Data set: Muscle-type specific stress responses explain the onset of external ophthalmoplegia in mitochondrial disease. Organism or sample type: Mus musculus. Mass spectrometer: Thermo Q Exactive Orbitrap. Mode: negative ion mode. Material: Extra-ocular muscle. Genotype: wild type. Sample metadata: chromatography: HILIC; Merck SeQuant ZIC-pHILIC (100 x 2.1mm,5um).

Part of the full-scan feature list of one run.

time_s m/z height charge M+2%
15 199.170 2.5e5 - -
18 60.989 1.3e6 - -
19 85.030 3.8e5 - -
19 87.045 2.2e5 - -
24 60.988 2.4e6 - -
26 171.139 2.6e5 - -
31 121.041 2.0e5 - -
33 115.040 2.4e5 - -
34 89.025 4.4e6 - -
34 60.980 3.1e6 - -
34 199.171 2.3e5 - -
34 73.030 2.1e5 - -
36 75.009 3.0e5 - -
36 233.155 1.8e5 - -
37 213.078 2.9e5 - -
37 171.139 2.3e5 - -
38 91.649 2.1e5 - -
40 60.981 5.5e6 - -
42 61.006 1.9e6 - -
44 60.981 5.1e6 - -
44 60.988 2.0e6 - -
44 86.025 2.2e5 - -
45 87.045 2.4e5 - -
45 121.041 1.9e5 - -
49 60.990 1.5e6 - -
50 60.955 2.5e5 - -
51 60.930 3.7e5 - -
52 199.170 2.6e5 - -
53 60.988 2.7e6 - -
55 102.056 1.8e5 - -
57 94.981 6.3e5 - -
57 115.040 3.0e5 - -
63 72.009 2.3e5 - -
64 61.005 4.2e6 - -
69 121.041 2.5e5 - -
73 75.009 2.7e5 - -
75 101.025 2.1e5 - -
78 72.009 1.9e5 - -
80 60.022 2.4e5 - -
83 169.098 3.0e5 - -
86 91.649 2.2e5 - -
87 89.025 4.0e6 - -
87 85.030 3.5e5 - -
87 102.057 1.7e5 - -
88 86.025 3.1e5 - -
88 72.009 2.4e5 - -
89 239.140 1.8e5 - -
93 61.044 4.3e5 - -
94 60.942 5.5e5 - -
95 91.040 3.6e5 - -
95 96.970 1.9e5 - -
96 60.988 1.5e6 - -
98 60.981 3.2e6 - -
98 117.020 2.2e5 - -
99 213.079 2.5e5 - -
100 59.014 1.8e6 - -
102 171.139 1.7e5 - -
105 96.970 3.3e5 - -
105 87.045 3.2e5 - -
106 116.072 3.4e5 - -
108 60.981 5.4e6 - -
111 115.040 2.8e5 - -
114 60.996 3.3e6 - -
114 60.998 2.8e6 - -
114 62.013 2.2e5 - -
118 465.305 2.4e6 - -
118 60.998 1.4e6 - -
119 513.275 6.9e5 - -
119 474.286 3.5e5 - -
119 59.997 3.1e5 - -
120 297.280 1.6e6 - -
121 297.153 1.4e6 - -
121 466.308 1.0e6 - -
121 295.265 8.3e5 - -
121 398.234 7.2e5 - -
122 311.169 4.3e6 - -
122 325.185 4.0e6 1 -
122 309.173 1.8e6 - -
122 473.283 1.5e6 - -
122 482.262 7.0e5 - -
122 337.312 6.8e5 - -
124 255.127 4.2e6 1 -
124 305.216 1.3e6 - -
124 77.272 9.4e5 - -
124 351.187 8.7e5 - -
124 77.271 7.6e5 - -
124 337.206 7.0e5 - -
125 327.233 4.6e6 - -
125 277.217 3.5e6 1 -
125 311.296 2.7e6 - -
125 339.200 1.9e6 1 -
125 291.200 1.2e6 - -
125 341.270 1.1e6 - -
125 325.275 1.0e6 - -
125 301.239 7.1e5 - -
125 331.265 6.7e5 - -
126 61.006 5.8e6 - -
126 295.228 3.4e6 1 -
126 319.228 3.2e6 1 -
126 539.504 2.9e6 1 -
